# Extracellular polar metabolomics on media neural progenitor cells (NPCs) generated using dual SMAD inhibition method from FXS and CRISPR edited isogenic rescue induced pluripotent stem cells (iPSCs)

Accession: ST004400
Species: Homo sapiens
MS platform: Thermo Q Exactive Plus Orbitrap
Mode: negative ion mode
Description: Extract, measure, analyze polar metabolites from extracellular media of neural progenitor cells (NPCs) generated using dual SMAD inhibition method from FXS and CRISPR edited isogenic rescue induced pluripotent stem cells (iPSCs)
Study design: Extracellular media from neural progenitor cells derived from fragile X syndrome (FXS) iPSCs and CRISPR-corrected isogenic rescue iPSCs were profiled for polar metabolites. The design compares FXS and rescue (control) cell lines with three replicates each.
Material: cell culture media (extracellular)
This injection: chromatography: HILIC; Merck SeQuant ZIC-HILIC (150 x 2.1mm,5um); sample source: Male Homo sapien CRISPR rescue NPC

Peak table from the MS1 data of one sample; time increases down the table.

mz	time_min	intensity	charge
155.035	14.71	7.5e4	-
91.039	14.71	6.4e4	-
139.003	14.71	5.5e4	-
94.976	14.73	1.3e5	-
114.027	14.73	5.9e4	-
172.051	14.76	8.0e4	-
117.045	14.76	6.8e4	-
149.054	14.76	6.2e4	-
218.068	14.76	5.6e4	-
133.051	14.78	4.8e5	-
137.046	14.78	1.3e5	-
203.093	14.78	9.0e4	-
126.030	14.78	7.7e4	-
176.082	14.78	7.5e4	-
97.003	14.78	7.3e4	-
192.078	14.78	6.6e4	-
137.071	14.78	5.7e4	-
168.041	14.78	5.6e4	-
167.045	14.78	5.6e4	-
180.041	14.78	5.6e4	-
109.941	14.80	6.1e4	-
485.135	14.81	5.5e4	-
172.951	14.83	1.1e5	-
172.950	14.85	1.2e5	-
93.000	14.85	7.4e4	-
136.935	14.85	5.6e4	-
94.976	14.88	1.6e5	-
157.030	14.90	6.1e4	-
172.051	14.93	1.1e5	-
172.965	14.93	1.1e5	-
219.088	14.93	8.3e4	-
165.018	14.93	6.4e4	-
118.050	14.93	5.7e4	-
162.078	14.95	1.6e5	-
76.003	14.95	1.4e5	-
203.093	14.95	1.4e5	-
200.093	14.95	1.3e5	-
84.019	14.95	1.2e5	-
126.030	14.95	1.2e5	-
149.054	14.95	1.1e5	-
104.024	14.95	1.1e5	-
141.029	14.95	1.1e5	-
123.030	14.95	1.1e5	-
155.035	14.95	1.0e5	-
98.035	14.95	1.0e5	-
176.082	14.95	9.9e4	-
94.040	14.95	9.9e4	-
141.066	14.95	9.7e4	-
167.057	14.95	9.0e4	-
180.077	14.95	8.8e4	-
97.003	14.95	8.8e4	-
212.057	14.95	8.4e4	-
206.068	14.95	7.7e4	-
174.041	14.95	7.2e4	-
117.045	14.95	7.2e4	-
215.057	14.95	6.8e4	-
127.014	14.95	6.5e4	-
164.057	14.95	6.4e4	-
112.003	14.95	6.4e4	-
93.045	14.95	6.3e4	-
122.071	14.95	6.1e4	-
154.050	14.95	6.0e4	-
187.098	14.95	6.0e4	-
133.051	15.02	6.2e5	-
108.032	15.02	7.4e4	-
182.046	15.02	7.2e4	-
220.084	15.02	7.0e4	-
132.038	15.02	6.5e4	-
164.065	15.02	6.0e4	-
192.077	15.02	5.6e4	-
109.003	15.05	6.4e4	-
94.950	15.05	6.2e4	-
499.150	15.05	5.5e4	-
111.044	15.07	6.6e4	-
172.965	15.09	9.8e4	-
147.030	15.14	2.2e5	-
151.061	15.14	1.5e5	-
149.035	15.14	1.5e5	-
226.073	15.14	1.4e5	-
199.073	15.14	1.3e5	-
185.046	15.14	1.2e5	-
211.073	15.14	1.1e5	-
79.029	15.14	1.1e5	-
218.068	15.14	1.0e5	-
190.061	15.14	1.0e5	-
118.003	15.14	9.4e4	-
149.054	15.14	9.4e4	-
141.029	15.14	8.3e4	-
189.041	15.14	8.0e4	-
163.050	15.14	7.7e4	-
219.088	15.14	7.6e4	-
174.041	15.14	7.4e4	-
207.051	15.14	6.8e4	-
188.093	15.14	6.5e4	-
226.109	15.14	5.8e4	-
153.066	15.17	6.7e4	-
162.959	15.17	6.6e4	-
153.055	15.17	5.6e4	-
172.964	15.21	8.6e4	-
135.970	15.21	6.1e4	-
172.950	15.24	1.1e5	-
91.039	15.24	5.7e4	-
192.077	15.26	6.2e4	-
150.041	15.26	6.1e4	-
152.071	15.26	5.5e4	-
133.051	15.29	4.1e5	-
94.976	15.31	1.3e5	-
94.983	15.34	1.2e5	-
196.909	15.34	5.8e4	-
93.016	15.36	9.9e4	-
94.970	15.36	6.0e4	-
94.982	15.38	1.5e5	-
172.965	15.38	9.3e4	-
134.959	15.38	5.7e4	-
137.060	15.38	5.5e4	-
94.976	15.41	1.3e5	-
133.051	15.43	4.5e5	-
164.071	15.43	7.0e4	-
184.937	15.50	5.7e4	-
133.051	15.53	5.5e5	-
200.057	15.53	1.6e5	-
76.003	15.53	1.1e5	-
146.054	15.53	1.0e5	-
158.071	15.53	9.8e4	-
191.093	15.53	9.7e4	-
123.030	15.53	9.0e4	-
170.046	15.53	8.8e4	-
190.061	15.53	8.5e4	-
199.073	15.53	8.3e4	-
212.057	15.53	7.8e4	-
97.003	15.53	6.8e4	-
141.029	15.53	6.8e4	-
126.030	15.53	6.7e4	-
215.093	15.53	5.6e4	-
174.041	15.53	5.5e4	-
152.034	15.53	5.3e4	-
118.050	15.55	7.8e4	-
114.935	15.58	9.2e4	-
84.019	15.60	8.5e4	-
172.965	15.60	8.1e4	-
152.071	15.60	5.4e4	-
180.077	15.62	8.3e4	-
136.014	15.62	5.7e4	-
137.071	15.62	5.5e4	-
106.980	15.62	5.4e4	-
564.855	15.65	9.8e4	-
172.949	15.65	9.3e4	-
176.082	15.67	8.6e4	-
158.071	15.67	8.0e4	-
133.051	15.70	4.9e5	-
104.024	15.70	8.5e4	-
218.068	15.70	8.0e4	-
115.029	15.70	7.4e4	-
141.029	15.70	7.0e4	-
219.088	15.70	6.6e4	-
97.003	15.70	6.0e4	-
115.014	15.70	5.7e4	-
98.035	15.72	8.9e4	-
94.040	15.72	5.9e4	-
111.044	15.72	5.7e4	-
622.825	15.73	6.6e4	-
142.040	15.75	8.5e4	-
72.008	15.77	5.5e4	-
466.870	15.79	3.0e5	-
135.011	15.82	6.4e4	-
150.055	15.82	5.8e4	-
544.847	15.84	1.5e5	-
640.836	15.84	1.1e5	-
91.039	15.84	5.8e4	-
467.869	15.85	7.4e4	-
172.950	15.87	1.1e5	-
133.051	15.89	5.0e5	-
155.035	15.89	7.7e4	-
84.019	15.89	7.1e4	-
212.057	15.89	6.4e4	-
189.041	15.89	6.1e4	-
180.077	15.89	5.8e4	-
219.088	15.89	5.4e4	-
408.899	15.91	6.1e5	1
563.858	15.91	1.2e5	-
184.937	15.91	5.8e4	-
562.858	15.94	3.9e5	-
175.953	15.96	5.9e4	-
170.081	15.96	5.7e4	-
107.933	15.99	6.3e4	-
118.003	15.99	6.1e4	-
115.029	16.01	6.7e4	-
133.051	16.03	4.4e5	-
149.054	16.03	6.5e4	-
220.084	16.03	6.3e4	-
123.030	16.03	6.1e4	-
192.077	16.03	5.5e4	-
207.088	16.03	5.4e4	-
172.965	16.06	8.2e4	-
98.035	16.06	8.2e4	-
76.003	16.06	7.5e4	-
97.003	16.06	5.9e4	-
150.055	16.06	5.4e4	-
172.950	16.08	9.4e4	-
133.051	16.11	3.6e5	-
133.050	16.18	3.4e5	-
176.082	16.18	5.7e4	-
199.073	16.20	8.2e4	-
189.041	16.20	7.9e4	-
172.949	16.25	8.8e4	-
94.040	16.35	5.8e4	-
94.950	16.37	5.8e4	-
